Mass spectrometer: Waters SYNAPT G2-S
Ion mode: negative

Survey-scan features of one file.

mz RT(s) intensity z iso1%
457.142 292 2.4e3 - -
395.168 292 1.4e3 - -
439.161 292 9.2e2 1 24
785.338 292 8.0e2 - -
210.077 292 7.8e2 - -
284.150 292 7.1e2 - -
119.035 292 6.1e2 - -
391.198 292 5.7e2 - -
409.164 292 5.7e2 - -
493.140 292 4.8e2 - -
113.024 292 4.8e2 - -
257.175 292 4.5e2 - -
101.024 292 4.4e2 - -
503.145 292 4.2e2 - -
473.109 292 3.9e2 - -
201.114 292 3.8e2 - -
431.145 292 3.5e2 - -
501.195 292 3.0e2 - -
187.098 292 2.7e2 - -
196.098 292 2.7e2 - -
403.198 292 2.5e2 - -
425.182 293 2.7e3 - -
323.162 293 1.4e3 1 11
509.163 293 6.1e2 - -
179.056 293 6.0e2 - -
353.034 293 5.1e2 - -
525.131 293 3.6e2 - -
493.151 293 2.7e2 - -
403.161 294 2.9e2 - -
515.083 294 2.8e2 - -
204.114 294 2.2e2 - -
527.054 294 2.2e2 - -
459.094 295 7.1e2 1 35
219.139 295 5.2e2 - -
382.015 295 3.3e2 - -
247.061 295 3.1e2 - -
447.222 295 2.8e2 - -
229.144 295 2.4e2 - -
399.129 295 2.3e2 - -
243.124 296 2.8e3 1 13
273.170 296 9.2e2 - -
265.106 296 7.3e2 - -
204.067 296 5.8e2 - -
607.132 296 5.8e2 - -
199.133 296 3.2e2 - -
247.099 296 2.5e2 - -
361.150 297 2.9e3 - -
429.213 297 1.2e3 1 17
444.189 297 8.5e2 - -
288.128 297 7.5e2 - -
221.117 297 6.6e2 - -
417.215 297 5.2e2 - -
455.193 297 4.6e2 - -
191.019 297 3.9e2 - -
696.178 297 3.0e2 - -
261.100 297 2.4e2 - -
183.103 297 2.1e2 - -
221.080 299 2.7e3 - -
350.006 299 2.5e3 1 24
199.097 299 2.1e3 1 17
381.014 299 1.8e3 - -
223.061 299 1.6e3 - -
391.104 299 1.2e3 - -
663.267 299 7.7e2 1 54
283.050 299 7.7e2 - -
203.069 299 4.3e2 - -
363.201 299 4.2e2 - -
245.044 299 4.1e2 - -
179.070 299 3.3e2 - -
289.166 299 2.6e2 - -
527.032 299 2.1e2 - -
268.156 300 2.4e3 - -
385.187 300 2.3e3 1 21
381.229 300 8.9e2 - -
246.077 300 4.4e2 - -
453.174 300 2.8e2 - -
505.088 300 2.1e2 - -
215.108 301 1.9e3 - -
327.085 301 1.3e3 - -
433.211 301 7.9e2 - -
370.984 301 3.6e2 - -
333.156 301 3.0e2 - -
759.256 301 2.7e2 - -
225.056 301 2.6e2 - -
409.148 302 1.3e3 1 24
245.119 302 9.1e2 - -
227.108 302 8.2e2 - -
457.078 302 7.1e2 - -
483.105 302 6.4e2 - -
402.996 302 6.2e2 - -
286.166 302 5.3e2 - -
236.093 302 5.3e2 - -
305.064 302 3.6e2 - -
571.203 302 3.1e2 - -
435.227 302 2.9e2 - -
376.144 302 2.8e2 - -
479.104 302 2.0e2 - -
284.151 303 2.3e3 - -
351.001 303 1.1e3 - -
393.160 303 6.7e2 1 25
359.172 303 5.8e2 - -
557.143 303 4.5e2 - -
276.088 303 4.1e2 - -
352.138 303 2.9e2 - -
483.060 303 2.2e2 - -
256.155 304 3.1e3 1 14
323.136 304 1.5e3 - -
197.082 304 7.9e2 - -
324.141 304 5.7e2 - -
373.097 304 5.3e2 - -
285.135 304 4.9e2 - -
219.064 304 4.3e2 - -
425.146 304 4.2e2 - -
153.092 304 3.3e2 - -
407.190 304 2.7e2 - -
382.020 304 2.7e2 - -
525.270 304 2.2e2 - -
320.154 305 5.5e2 - -
270.135 305 4.2e2 - -
387.115 305 4.1e2 - -
629.270 305 2.6e2 - -
457.163 305 2.5e2 - -
583.263 305 2.1e2 - -
270.049 306 1.2e3 - -
288.181 306 8.7e2 - -
461.073 306 7.5e2 1 18
262.112 306 5.9e2 - -
347.208 306 5.8e2 - -
427.197 306 4.6e2 - -
271.156 306 3.8e2 - -
203.082 306 3.0e2 - -
333.133 306 2.4e2 - -
136.013 306 2.2e2 - -
381.151 306 2.1e2 - -
787.270 307 4.7e2 - -
306.135 307 4.6e2 - -
521.132 307 4.3e2 - -
289.163 307 4.2e2 - -
206.083 307 2.7e2 - -
225.113 307 2.6e2 - -
265.144 308 1.3e3 - -
289.166 308 5.3e2 - -
425.185 308 3.0e2 - -
457.158 308 2.9e2 - -
345.155 308 2.9e2 - -
116.928 308 2.5e2 - -
147.045 308 2.1e2 - -
379.144 310 2.1e3 1 17
361.187 310 1.2e3 1 25
305.066 310 5.5e2 - -
215.003 310 2.7e2 - -
295.129 310 2.3e2 - -
857.189 310 2.2e2 - -
199.097 311 2.0e3 1 12
448.220 311 1.6e3 1 23
451.159 311 1.5e3 1 18
193.035 311 9.0e2 - -
240.124 311 8.3e2 - -
271.117 311 6.0e2 - -
417.120 311 2.8e2 - -
357.155 311 2.5e2 - -
295.155 311 2.2e2 - -
441.131 311 2.1e2 - -
155.107 312 1.5e3 - -
221.080 312 9.1e2 - -
204.981 312 6.1e2 - -
520.185 312 4.6e2 - -
409.178 312 3.1e2 - -
513.126 312 3.0e2 - -
477.140 312 2.7e2 - -
222.078 312 2.3e2 - -
527.054 312 2.1e2 - -
483.178 313 2.5e3 1 31
391.197 313 1.6e3 1 18
440.170 313 5.8e2 - -
320.154 314 8.1e2 - -
157.087 314 7.2e2 - -
200.129 314 5.6e2 - -
411.168 314 4.3e2 - -
443.191 314 3.7e2 - -
191.110 314 3.6e2 - -
271.061 314 3.5e2 - -
389.180 314 2.7e2 - -
297.171 314 2.3e2 - -
334.132 315 9.0e2 1 18
196.099 315 4.3e2 - -
395.174 315 3.9e2 - -
146.961 315 2.9e2 - -
475.127 315 2.8e2 - -
284.151 316 3.3e3 1 15
355.140 316 2.3e3 1 16
435.224 316 8.0e2 - -
329.028 316 6.7e2 - -
475.090 316 6.3e2 1 40
429.176 316 4.5e2 - -
457.165 316 3.7e2 - -
356.116 316 3.3e2 - -
403.108 316 2.9e2 - -
385.181 316 2.2e2 - -
373.187 317 1.1e3 1 18
